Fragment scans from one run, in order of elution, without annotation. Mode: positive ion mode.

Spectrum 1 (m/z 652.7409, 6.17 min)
85.100: 27.8; 87.042: 13.7; 89.058: 71.5; 121.065: 16.3; 133.085: 100.0; 144.077: 16.7; 155.097: 13.1; 177.111: 43.5
210.118: 12.3; 221.136: 21.1; 247.201: 21.8; 248.208: 11.6; 254.143: 13.2; 289.190: 15.8; 291.231: 23.7; 311.208: 11.1
407.199: 11.6; 451.230: 12.4; 645.401: 12.4; 647.061: 11.7; 650.747: 38.9; 651.083: 33.1

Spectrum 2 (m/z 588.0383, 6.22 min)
85.100: 26.8; 87.043: 24.3; 89.059: 90.5; 102.067: 20.5; 121.064: 34.3; 124.080: 36.6; 127.146: 11.2; 133.085: 100.0
146.093: 23.7; 155.099: 20.9; 165.089: 22.8; 166.090: 18.6; 168.106: 11.1; 177.112: 80.7; 188.103: 12.6; 199.126: 26.0
221.137: 30.1; 243.151: 14.9; 247.205: 19.9; 265.165: 13.8; 291.231: 26.2; 451.230: 12.3

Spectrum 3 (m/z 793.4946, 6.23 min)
87.042: 5.0; 89.059: 24.2; 121.064: 4.8; 131.069: 4.7; 133.085: 36.1; 144.077: 4.1; 175.096: 8.0; 177.112: 24.2
199.125: 6.1; 221.138: 16.4; 243.151: 8.2; 247.206: 10.1; 265.164: 8.9; 291.231: 10.6; 309.191: 5.6; 451.232: 4.6
782.494: 4.6; 782.984: 5.0; 789.523: 9.1; 790.022: 4.3; 790.999: 100.0; 791.501: 78.3

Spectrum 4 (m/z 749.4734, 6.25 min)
87.043: 6.8; 89.058: 22.1; 117.090: 4.7; 121.064: 7.3; 127.148: 4.3; 133.085: 33.6; 175.095: 5.7; 177.110: 23.2
199.125: 9.1; 221.137: 14.3; 243.152: 14.0; 247.205: 10.7; 265.164: 12.6; 291.232: 17.6; 309.191: 5.1; 335.257: 4.4
353.218: 4.4; 451.231: 5.3; 738.462: 7.1; 738.961: 5.8; 746.973: 100.0; 747.472: 73.8

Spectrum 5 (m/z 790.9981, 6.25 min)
87.043: 13.2; 89.058: 33.7; 121.064: 12.3; 131.068: 6.5; 133.085: 47.9; 177.112: 28.9; 199.124: 9.4; 221.139: 8.3
243.153: 8.7; 247.204: 20.0; 265.161: 6.0; 291.232: 18.8; 407.204: 7.7; 451.231: 6.3; 495.257: 5.6; 780.008: 7.2
780.510: 6.3; 782.492: 5.7; 782.983: 5.8; 788.522: 39.0; 789.025: 47.4; 790.999: 100.0

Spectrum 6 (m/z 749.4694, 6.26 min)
85.100: 5.8; 87.042: 7.4; 89.058: 32.3; 121.064: 6.4; 124.080: 7.4; 131.070: 7.4; 133.085: 34.3; 165.090: 6.0
166.092: 6.6; 177.112: 24.7; 199.125: 8.1; 221.138: 13.4; 243.150: 8.5; 247.205: 16.9; 265.165: 9.4; 291.231: 15.8
407.205: 7.1; 451.230: 5.8; 738.460: 7.7; 738.959: 6.9; 746.971: 100.0; 747.475: 70.3

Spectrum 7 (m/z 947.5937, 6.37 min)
87.042: 1.4; 89.058: 1.5; 129.071: 0.9; 133.084: 3.6; 155.084: 1.1; 195.122: 1.1; 243.120: 1.1; 247.208: 2.1
291.226: 2.1; 391.294: 1.0; 585.339: 1.2; 595.323: 1.1; 861.481: 2.3; 867.566: 1.1; 885.461: 1.0; 886.451: 1.3
943.637: 12.4; 944.078: 1.1; 944.648: 4.2; 945.580: 1.5; 945.646: 2.5; 947.594: 100.0

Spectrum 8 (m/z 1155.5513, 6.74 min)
173.130: 6.2; 253.196: 5.5; 534.371: 5.1; 615.377: 5.1; 795.419: 5.3; 853.457: 4.8; 855.455: 5.7; 915.474: 8.0
974.519: 5.6; 975.500: 6.4; 1033.553: 12.4; 1035.506: 13.4; 1037.539: 5.2; 1093.553: 6.5; 1094.554: 6.0; 1095.549: 13.8
1096.554: 15.8; 1151.560: 5.7; 1151.592: 7.2; 1152.553: 4.7; 1153.580: 64.7; 1155.559: 100.0

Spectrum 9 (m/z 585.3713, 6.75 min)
85.097: 8.4; 87.041: 11.9; 89.057: 16.4; 122.069: 10.9; 131.070: 9.8; 133.085: 44.8; 165.165: 8.5; 177.113: 46.0
187.148: 12.5; 221.141: 8.2; 254.140: 10.3; 331.266: 14.0; 462.289: 9.3; 483.291: 10.4; 522.309: 44.7; 558.021: 9.2
582.337: 91.9; 582.898: 23.3; 583.098: 10.9; 583.332: 45.7; 583.401: 22.8; 585.377: 100.0

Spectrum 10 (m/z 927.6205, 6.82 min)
87.042: 3.0; 89.060: 3.2; 133.085: 6.1; 177.112: 2.1; 187.151: 2.2; 625.372: 4.8; 685.394: 6.8; 745.410: 2.9
746.403: 2.7; 805.442: 2.6; 806.435: 3.8; 863.476: 3.2; 865.450: 6.4; 866.461: 3.6; 923.500: 10.0; 923.672: 8.5
924.502: 9.2; 924.657: 5.1; 925.365: 2.7; 925.481: 43.4; 925.627: 2.1; 927.628: 100.0

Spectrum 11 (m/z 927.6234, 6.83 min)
89.059: 2.0; 133.099: 2.0; 177.109: 3.1; 565.362: 2.3; 624.386: 2.1; 625.370: 3.4; 626.379: 2.1; 745.415: 5.0
746.425: 2.0; 805.438: 3.4; 863.470: 2.3; 865.449: 7.9; 867.460: 2.0; 923.497: 12.1; 923.673: 11.2; 924.507: 8.1
924.619: 2.0; 924.670: 4.1; 925.478: 45.9; 925.706: 2.0; 927.623: 100.0

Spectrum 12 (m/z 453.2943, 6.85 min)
87.042: 2.7; 89.058: 21.9; 102.068: 3.5; 124.079: 3.7; 131.070: 2.4; 133.085: 27.4; 144.077: 3.7; 155.099: 5.7
166.088: 4.7; 177.112: 12.7; 183.211: 4.4; 188.103: 9.9; 199.122: 5.5; 210.116: 4.7; 232.143: 3.3; 274.187: 2.8
351.204: 12.2; 351.704: 5.3; 371.241: 2.5; 442.298: 5.2; 442.808: 4.3; 453.295: 100.0

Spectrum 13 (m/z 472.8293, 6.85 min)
89.058: 100.0; 117.091: 22.6; 133.086: 64.3; 166.092: 36.6; 177.107: 36.3; 188.102: 38.3; 210.113: 44.3; 221.140: 25.4
232.130: 27.1; 233.226: 40.3; 251.047: 47.1; 254.141: 21.4; 276.156: 22.3; 301.235: 18.0; 307.105: 33.4; 353.265: 39.4
363.172: 44.0; 373.212: 67.1; 419.231: 20.6; 464.315: 32.6; 464.811: 19.7; 471.322: 20.3

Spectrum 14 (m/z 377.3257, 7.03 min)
83.082: 9.8; 89.060: 100.0; 113.120: 9.8; 120.076: 18.4; 133.083: 55.1; 166.072: 10.8; 166.093: 7.2; 177.113: 37.7
183.209: 17.4; 185.130: 7.9; 195.122: 66.2; 227.203: 11.5; 255.229: 15.7; 257.235: 15.1; 328.225: 8.5; 330.024: 9.2
330.792: 6.6; 332.252: 7.2; 333.298: 12.1; 360.265: 7.5; 375.286: 10.5; 377.330: 96.0

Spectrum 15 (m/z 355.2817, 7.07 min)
77.003: 3.8; 83.081: 1.8; 92.028: 1.9; 103.059: 1.7; 117.074: 4.3; 131.087: 1.5; 151.142: 1.7; 153.089: 1.4
153.164: 2.5; 177.128: 1.7; 238.143: 1.7; 295.130: 1.4; 313.289: 4.4; 331.254: 1.4; 331.300: 10.5; 333.306: 1.5
338.333: 1.7; 342.201: 1.7; 351.332: 2.5; 353.190: 1.8; 353.262: 1.7; 355.280: 100.0

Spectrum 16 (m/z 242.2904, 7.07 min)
81.070: 36.2; 85.101: 100.0; 123.116: 34.5; 153.003: 48.3; 219.178: 81.0

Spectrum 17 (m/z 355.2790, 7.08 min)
77.005: 2.2; 78.092: 2.0; 95.012: 2.0; 109.034: 2.0; 133.057: 2.3; 133.098: 2.2; 135.115: 2.0; 147.081: 2.9
148.091: 2.3; 149.131: 2.3; 215.181: 1.7; 253.073: 2.7; 313.296: 2.5; 314.293: 2.5; 315.288: 1.7; 331.301: 11.4
332.306: 7.0; 338.330: 2.0; 349.311: 1.8; 353.284: 1.9; 353.424: 2.0; 355.282: 100.0

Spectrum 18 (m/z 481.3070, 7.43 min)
89.057: 33.3; 108.076: 7.1; 124.077: 8.1; 130.110: 7.3; 133.088: 32.5; 135.099: 7.1; 143.097: 7.1; 155.101: 6.9
159.097: 8.9; 177.111: 15.3; 232.130: 7.7; 239.242: 7.1; 243.149: 7.3; 283.261: 82.3; 284.269: 8.5; 315.738: 8.5
320.183: 9.5; 374.192: 9.7; 435.385: 8.9; 463.408: 7.1; 479.330: 9.9; 481.306: 100.0

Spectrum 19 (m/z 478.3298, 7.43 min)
89.059: 100.0; 98.983: 26.7; 127.146: 18.2; 133.085: 48.4; 134.084: 13.2; 166.092: 22.8; 171.890: 13.5; 177.112: 61.9
180.108: 14.2; 181.202: 11.4; 210.114: 12.1; 254.140: 20.3; 283.176: 17.1; 283.266: 78.7; 284.270: 13.2; 285.270: 14.6
351.200: 16.0; 362.226: 28.5; 371.245: 16.4; 425.339: 11.7; 445.355: 14.9; 476.282: 12.8

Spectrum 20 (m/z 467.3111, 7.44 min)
85.099: 10.3; 89.059: 22.0; 90.065: 7.1; 124.073: 5.8; 133.085: 39.3; 155.100: 6.4; 155.176: 7.3; 166.088: 4.9
177.113: 23.4; 188.102: 5.5; 199.123: 5.1; 223.160: 4.3; 225.187: 4.6; 283.271: 6.0; 293.216: 4.5; 293.819: 4.9
307.135: 4.3; 333.194: 5.3; 351.204: 11.4; 456.318: 5.4; 465.293: 5.6; 467.310: 100.0

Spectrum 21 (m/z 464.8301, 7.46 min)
89.058: 66.0; 124.075: 55.7; 133.085: 100.0; 155.106: 35.8; 164.101: 44.3; 166.089: 29.2; 177.110: 72.7; 183.173: 30.2
191.181: 33.0; 199.116: 34.0; 232.127: 30.2; 233.077: 28.3; 276.149: 54.7; 298.174: 33.0; 342.211: 43.4; 351.192: 65.1
391.219: 33.0; 397.242: 50.9; 405.290: 33.0; 408.378: 29.2; 454.293: 32.1; 456.327: 44.3

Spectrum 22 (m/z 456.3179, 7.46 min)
80.057: 38.4; 85.100: 22.5; 89.058: 50.0; 97.104: 25.4; 124.075: 21.7; 133.084: 44.2; 134.084: 24.6; 144.076: 44.9
145.094: 29.7; 166.089: 100.0; 168.100: 25.4; 177.112: 85.5; 188.103: 45.7; 211.241: 25.4; 215.183: 23.9; 232.126: 21.7
283.262: 79.0; 310.303: 23.9; 340.211: 23.2; 351.199: 22.5; 383.339: 24.6; 437.364: 22.5

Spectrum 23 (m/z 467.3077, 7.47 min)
89.057: 14.3; 124.079: 15.2; 133.084: 11.3; 142.088: 7.5; 144.079: 4.6; 146.063: 5.2; 175.137: 11.0; 177.112: 10.1
188.069: 8.4; 188.103: 4.6; 211.237: 7.4; 227.204: 5.7; 254.138: 5.7; 265.176: 6.4; 283.265: 11.5; 351.216: 5.2
351.706: 6.8; 450.301: 4.9; 456.325: 6.5; 456.817: 6.5; 457.323: 4.8; 467.312: 100.0

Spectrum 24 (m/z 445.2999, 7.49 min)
84.086: 12.0; 85.100: 14.1; 89.058: 33.4; 98.980: 22.1; 133.087: 27.0; 135.103: 11.4; 149.096: 9.2; 149.135: 8.9
150.096: 8.9; 155.098: 10.1; 165.090: 24.5; 166.092: 10.4; 173.131: 22.1; 177.119: 20.9; 181.116: 9.5; 199.129: 13.5
221.131: 15.0; 243.159: 18.1; 295.257: 8.9; 340.704: 9.5; 376.212: 9.2; 445.295: 100.0

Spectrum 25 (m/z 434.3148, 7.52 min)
89.060: 9.4; 98.984: 100.0; 116.993: 9.1; 123.082: 8.3; 124.081: 8.5; 175.097: 9.1; 188.103: 12.5; 189.126: 9.1
222.152: 9.7; 231.018: 8.8; 233.237: 12.2; 235.240: 12.5; 267.189: 10.0; 271.198: 10.5; 284.263: 7.1; 296.287: 7.4
329.685: 8.0; 335.005: 10.0; 344.249: 9.4; 356.283: 10.5; 381.222: 7.4; 417.368: 10.5

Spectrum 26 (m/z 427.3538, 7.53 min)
147.120: 6.2; 149.137: 5.8; 151.157: 8.4; 159.115: 6.7; 165.088: 37.2; 177.162: 10.6; 190.137: 9.1; 191.107: 8.2
203.144: 7.2; 205.188: 6.2; 227.181: 7.0; 237.029: 8.2; 270.228: 8.9; 283.262: 5.8; 289.291: 6.7; 345.274: 9.1
359.312: 6.5; 382.305: 8.4; 409.340: 11.3; 424.279: 7.9; 425.229: 7.7; 425.287: 100.0

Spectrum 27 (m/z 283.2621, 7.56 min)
83.087: 5.6; 95.083: 3.4; 97.067: 7.9; 135.113: 3.8; 149.129: 3.6; 177.160: 4.3; 191.106: 3.8; 228.866: 6.0
240.261: 4.8; 242.252: 4.3; 243.080: 4.1; 259.866: 3.1; 260.888: 4.3; 281.241: 5.3; 281.286: 4.6; 283.261: 100.0

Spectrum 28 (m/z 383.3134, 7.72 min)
86.095: 1.8; 87.036: 1.3; 92.055: 1.7; 97.105: 2.7; 133.083: 1.3; 135.114: 1.1; 148.084: 1.3; 198.183: 1.2
207.121: 1.6; 209.189: 1.3; 226.214: 1.5; 232.173: 1.2; 311.131: 1.0; 319.239: 1.1; 321.308: 1.4; 324.343: 1.4
338.341: 12.5; 339.340: 4.4; 340.345: 1.1; 363.311: 1.2; 381.324: 1.9; 383.313: 100.0

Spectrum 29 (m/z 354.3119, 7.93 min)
75.025: 24.1; 95.013: 19.3; 95.090: 8.0; 113.070: 4.5; 121.067: 6.5; 127.146: 5.5; 131.090: 16.8; 135.084: 9.3
141.077: 8.0; 147.083: 8.8; 149.095: 5.5; 187.150: 6.0; 217.202: 7.3; 289.198: 7.0; 311.288: 7.8; 313.292: 28.1
314.283: 4.8; 331.261: 5.0; 331.303: 100.0; 332.297: 5.8; 349.321: 6.5; 354.314: 49.2

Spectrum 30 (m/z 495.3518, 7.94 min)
89.059: 30.0; 117.096: 4.6; 124.079: 4.0; 133.085: 18.1; 146.094: 4.2; 146.105: 4.5; 155.099: 8.2; 177.110: 19.7
178.114: 10.4; 188.102: 4.0; 218.173: 4.7; 267.271: 4.8; 297.273: 10.5; 309.188: 8.6; 311.222: 4.5; 311.294: 100.0
312.298: 20.4; 404.290: 4.4; 493.355: 8.1

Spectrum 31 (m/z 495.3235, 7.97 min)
86.070: 6.3; 89.057: 20.4; 95.084: 6.3; 98.985: 9.0; 123.122: 10.3; 133.085: 20.0; 165.078: 6.5; 175.094: 7.6
175.129: 6.3; 177.118: 9.0; 239.137: 6.3; 283.220: 6.7; 311.297: 76.2; 312.297: 37.5; 329.291: 6.3; 334.265: 6.5
337.292: 8.5; 339.055: 7.2; 396.421: 6.3; 421.259: 7.0; 436.073: 6.5; 495.327: 100.0

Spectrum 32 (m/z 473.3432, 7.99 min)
81.068: 12.3; 89.059: 31.5; 90.063: 10.6; 107.082: 5.7; 115.075: 7.6; 115.109: 10.8; 124.080: 5.7; 133.085: 24.5
173.153: 11.4; 177.111: 15.6; 221.139: 11.0; 291.304: 7.8; 311.294: 100.0; 312.300: 42.5; 324.321: 10.8; 363.179: 6.1
401.222: 7.2; 425.321: 6.3; 426.321: 5.7; 470.338: 5.9; 470.917: 6.8; 471.327: 28.5

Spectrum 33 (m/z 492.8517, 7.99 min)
89.058: 26.6; 98.983: 23.5; 117.059: 17.7; 131.070: 8.9; 133.085: 37.9; 155.010: 11.3; 155.084: 11.3; 175.095: 11.3
207.162: 9.6; 219.213: 9.6; 267.263: 15.0; 268.274: 11.9; 283.265: 14.7; 297.284: 27.6; 301.226: 14.3; 311.297: 100.0
312.296: 32.8; 321.333: 10.6; 359.246: 10.2; 363.229: 9.6; 399.764: 10.2; 484.341: 12.6

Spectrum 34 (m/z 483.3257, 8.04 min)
81.028: 15.5; 87.044: 14.0; 115.110: 41.6; 127.151: 19.8; 139.075: 13.5; 149.095: 9.7; 153.092: 15.5; 173.156: 22.2
175.124: 12.1; 221.128: 12.6; 233.170: 13.5; 288.064: 15.9; 291.309: 15.5; 295.246: 11.6; 307.367: 10.1; 311.300: 13.0
327.339: 11.1; 336.330: 12.6; 416.225: 10.1; 481.265: 17.4; 481.358: 24.2; 483.329: 100.0

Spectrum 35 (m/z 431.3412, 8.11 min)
98.986: 8.4; 104.037: 4.8; 120.082: 8.6; 127.146: 6.0; 133.085: 7.0; 144.100: 4.6; 151.112: 4.4; 165.090: 39.7
166.084: 25.8; 205.118: 7.3; 210.991: 5.7; 215.035: 6.6; 309.313: 4.6; 311.248: 5.5; 311.294: 100.0; 312.298: 33.3
369.253: 4.9; 383.329: 4.4; 386.333: 4.4; 399.764: 4.6; 428.367: 4.6; 429.279: 7.9

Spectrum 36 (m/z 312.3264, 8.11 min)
83.086: 3.2; 85.097: 3.0; 88.078: 10.3; 97.102: 3.4; 121.102: 4.6; 242.285: 2.6; 310.245: 3.7; 310.308: 2.8
312.328: 100.0

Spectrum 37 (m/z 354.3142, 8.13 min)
75.025: 7.0; 103.057: 11.1; 113.057: 8.0; 113.136: 8.0; 114.078: 8.0; 115.058: 6.7; 121.069: 9.6; 143.102: 8.6
147.084: 7.3; 167.181: 6.7; 269.276: 8.9; 295.283: 11.5; 303.256: 7.6; 313.290: 20.1; 314.278: 13.1; 316.100: 8.9
331.303: 100.0; 332.307: 28.7; 337.307: 8.9; 338.341: 9.9; 344.110: 9.6; 354.316: 31.8

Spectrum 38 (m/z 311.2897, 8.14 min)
81.069: 2.0; 86.103: 2.0; 89.069: 1.5; 109.100: 1.7; 125.135: 2.0; 163.149: 1.6; 177.978: 1.5; 192.007: 2.0
238.119: 2.7; 270.278: 2.3; 271.160: 1.8; 294.029: 1.7; 309.279: 1.6; 309.310: 1.6; 311.294: 100.0

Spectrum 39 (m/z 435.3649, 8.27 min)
98.983: 100.0; 100.988: 4.4; 116.993: 11.4; 133.084: 8.2; 197.008: 6.0; 198.991: 4.8; 213.008: 6.4; 229.003: 8.6
311.294: 40.6; 312.300: 12.5; 417.362: 5.6; 433.299: 12.8

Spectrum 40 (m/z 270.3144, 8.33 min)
124.111: 6.2; 270.314: 100.0

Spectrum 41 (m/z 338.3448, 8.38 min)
83.085: 9.3; 93.068: 9.3; 97.066: 7.1; 97.101: 8.5; 99.077: 7.1; 107.082: 6.0; 111.068: 8.5; 111.119: 6.8
114.090: 7.9; 165.090: 6.3; 170.155: 11.5; 184.172: 4.6; 195.178: 12.6; 199.149: 8.2; 223.239: 5.7; 279.233: 4.6
298.296: 6.0; 299.308: 6.6; 303.299: 6.3; 321.312: 6.3; 322.285: 5.2; 338.345: 100.0

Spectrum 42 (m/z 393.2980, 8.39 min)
86.097: 10.7; 109.100: 43.9; 137.134: 7.2; 149.023: 30.2; 150.028: 5.7; 164.073: 7.2; 165.167: 5.4; 167.035: 10.4
169.031: 9.3; 175.148: 6.3; 229.005: 8.7; 231.804: 6.6; 342.104: 8.1; 373.158: 6.6; 377.350: 7.5; 391.197: 5.7
391.294: 5.4; 393.297: 100.0

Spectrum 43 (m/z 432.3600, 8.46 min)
98.983: 100.0; 109.102: 41.3; 110.102: 13.1; 153.160: 6.6; 164.087: 9.4; 165.088: 6.6; 169.193: 7.6; 175.075: 7.6
179.997: 7.4; 189.088: 17.2; 191.106: 42.7; 192.108: 21.2; 194.995: 7.6; 195.995: 6.6; 198.997: 8.4; 218.124: 6.8
229.004: 9.6; 265.094: 8.6; 267.175: 10.3; 285.181: 7.4; 430.386: 8.6; 432.360: 51.6

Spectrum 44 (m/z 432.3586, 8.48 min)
97.987: 6.4; 98.983: 100.0; 109.100: 21.2; 110.103: 13.2; 125.131: 5.1; 127.111: 8.7; 152.084: 11.8; 164.081: 16.5
165.087: 8.1; 189.090: 5.1; 191.106: 37.8; 197.010: 6.9; 202.101: 6.5; 213.001: 9.7; 228.999: 5.8; 249.150: 5.0
351.202: 5.5; 377.200: 5.5; 412.376: 6.1; 416.355: 5.9; 430.329: 7.6; 432.356: 39.4

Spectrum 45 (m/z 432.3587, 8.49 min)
81.067: 4.8; 98.984: 100.0; 109.096: 7.9; 116.992: 14.2; 123.117: 8.0; 124.099: 5.7; 151.073: 21.5; 162.066: 4.9
164.081: 14.8; 165.093: 4.9; 191.106: 43.0; 198.990: 6.5; 243.180: 5.4; 267.168: 16.2; 301.111: 5.1; 325.325: 5.7
331.258: 4.8; 412.361: 7.3; 413.333: 6.2; 413.417: 6.2; 430.385: 5.9; 432.357: 28.8

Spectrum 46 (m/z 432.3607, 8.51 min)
98.983: 100.0; 116.992: 4.8; 145.015: 4.2; 191.103: 24.4; 213.006: 4.5; 229.000: 6.9; 247.009: 6.2; 267.177: 7.1
414.358: 5.5; 430.322: 4.9; 432.356: 16.9

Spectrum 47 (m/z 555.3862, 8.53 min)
86.056: 6.0; 108.082: 3.0; 117.091: 8.6; 144.103: 3.0; 160.121: 3.3; 172.095: 3.2; 175.099: 3.0; 175.133: 8.2
186.105: 2.9; 206.137: 3.2; 215.125: 3.0; 235.086: 3.0; 299.180: 3.0; 408.297: 3.9; 497.417: 3.1; 535.460: 9.1
536.461: 5.3; 552.481: 8.4; 553.354: 3.8; 553.505: 3.0; 553.539: 3.5; 555.389: 100.0

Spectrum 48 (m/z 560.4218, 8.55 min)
86.058: 9.3; 87.042: 6.0; 101.093: 6.1; 102.073: 4.9; 115.075: 7.6; 115.111: 24.6; 117.089: 39.0; 119.091: 9.9
133.085: 9.8; 133.110: 4.3; 144.101: 16.5; 155.074: 5.4; 168.124: 5.1; 173.153: 10.0; 175.129: 32.3; 207.153: 4.1
233.177: 14.8; 293.248: 5.2; 336.261: 5.6; 339.329: 6.9; 557.437: 100.0; 558.439: 33.2

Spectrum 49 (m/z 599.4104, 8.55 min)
85.088: 5.8; 87.042: 5.8; 89.063: 5.6; 109.101: 9.1; 110.108: 5.5; 175.135: 19.8; 177.110: 5.5; 241.083: 4.7
243.175: 9.4; 252.273: 4.5; 277.234: 4.5; 281.264: 4.8; 283.261: 5.3; 471.783: 4.5; 509.382: 12.8; 573.377: 4.5
579.487: 12.7; 596.457: 7.2; 596.524: 8.4; 597.443: 12.0; 597.509: 14.5; 599.416: 100.0

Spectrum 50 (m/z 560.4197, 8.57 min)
86.060: 10.4; 101.095: 7.1; 102.078: 5.1; 115.111: 26.4; 117.090: 58.2; 118.094: 7.1; 131.075: 4.9; 144.100: 4.9
159.134: 4.9; 173.156: 17.4; 175.130: 36.5; 215.177: 4.4; 233.176: 17.7; 257.203: 4.1; 291.211: 5.6; 311.300: 7.8
334.242: 4.6; 344.271: 4.7; 557.345: 4.5; 557.438: 100.0; 558.080: 4.4; 558.445: 35.5

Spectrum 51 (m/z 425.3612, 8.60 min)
89.064: 6.3; 99.115: 6.6; 117.088: 6.6; 130.122: 5.8; 135.117: 6.1; 141.065: 5.0; 164.810: 7.4; 165.005: 6.9
165.088: 5.0; 175.062: 8.4; 246.229: 5.8; 335.286: 4.5; 341.267: 5.8; 365.316: 9.2; 381.109: 5.5; 409.284: 6.1
425.356: 100.0

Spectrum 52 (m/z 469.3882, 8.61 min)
89.056: 5.1; 121.098: 5.1; 168.141: 3.6; 170.149: 5.7; 173.136: 5.5; 175.132: 5.4; 263.095: 3.5; 272.721: 4.4
312.307: 3.5; 332.132: 4.7; 340.354: 3.5; 347.209: 3.0; 351.318: 3.8; 362.316: 5.5; 387.400: 5.2; 407.237: 3.0
413.355: 4.7; 466.365: 8.1; 466.534: 9.2; 467.513: 7.6; 467.539: 8.4; 469.384: 100.0

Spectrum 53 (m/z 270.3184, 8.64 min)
85.100: 9.7; 137.137: 6.0; 189.112: 7.7; 189.161: 8.0; 203.007: 4.6; 208.916: 8.8; 227.154: 10.3; 270.314: 100.0

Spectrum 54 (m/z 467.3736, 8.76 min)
89.059: 6.1; 116.994: 10.4; 127.148: 7.5; 196.125: 6.9; 197.005: 5.5; 208.035: 6.1; 257.186: 8.4; 267.140: 8.1
281.056: 10.7; 283.173: 4.9; 285.253: 5.5; 307.257: 7.2; 313.274: 6.3; 347.214: 10.1; 364.393: 4.9; 401.732: 4.6
419.428: 6.6; 448.301: 7.5; 451.297: 6.9; 452.443: 6.3; 467.368: 100.0

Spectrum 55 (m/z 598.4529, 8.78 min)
81.029: 50.4; 87.042: 51.4; 101.098: 27.3; 115.110: 98.1; 117.088: 48.1; 145.091: 25.5; 159.128: 19.4; 173.152: 100.0
175.134: 70.8; 185.133: 35.2; 186.129: 21.3; 214.157: 57.9; 231.197: 35.6; 233.178: 29.6; 261.216: 25.9; 289.237: 20.8
311.315: 28.2; 317.305: 16.7; 429.279: 29.2; 464.356: 18.1; 544.469: 18.1; 598.457: 79.6

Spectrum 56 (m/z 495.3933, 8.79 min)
98.983: 100.0; 116.997: 4.7; 156.991: 4.2; 267.172: 21.1; 435.358: 29.3

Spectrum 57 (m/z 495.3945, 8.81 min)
98.983: 100.0; 116.994: 11.4; 267.171: 15.9; 285.181: 6.3; 435.361: 18.0; 436.363: 6.1; 493.370: 4.4

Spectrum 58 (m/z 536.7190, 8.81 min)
81.031: 11.3; 87.043: 15.0; 89.061: 21.6; 99.079: 11.3; 100.075: 16.6; 115.073: 15.6; 116.084: 11.0; 117.090: 25.9
142.029: 12.3; 166.928: 11.3; 175.134: 36.9; 189.180: 19.6; 198.909: 51.2; 199.906: 24.6; 233.176: 16.6; 273.190: 19.9
281.302: 17.9; 282.282: 100.0; 291.217: 11.0; 371.105: 13.0; 372.095: 15.0; 505.357: 13.6

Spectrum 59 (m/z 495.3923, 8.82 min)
98.983: 100.0; 116.990: 5.5; 267.171: 17.0; 435.359: 27.8; 436.358: 6.0

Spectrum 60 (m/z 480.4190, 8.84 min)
96.089: 6.4; 98.983: 100.0; 100.985: 13.7; 116.994: 11.1; 129.068: 4.1; 236.236: 5.3; 267.169: 10.2; 268.175: 14.5
373.182: 4.4; 435.353: 9.5; 436.371: 11.4

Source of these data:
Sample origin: Homo sapiens
Acquired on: maXis impact HD
Sample: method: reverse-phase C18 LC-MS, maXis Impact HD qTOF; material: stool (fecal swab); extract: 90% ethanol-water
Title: American Gut Phase 1 - Metabolomics
Repository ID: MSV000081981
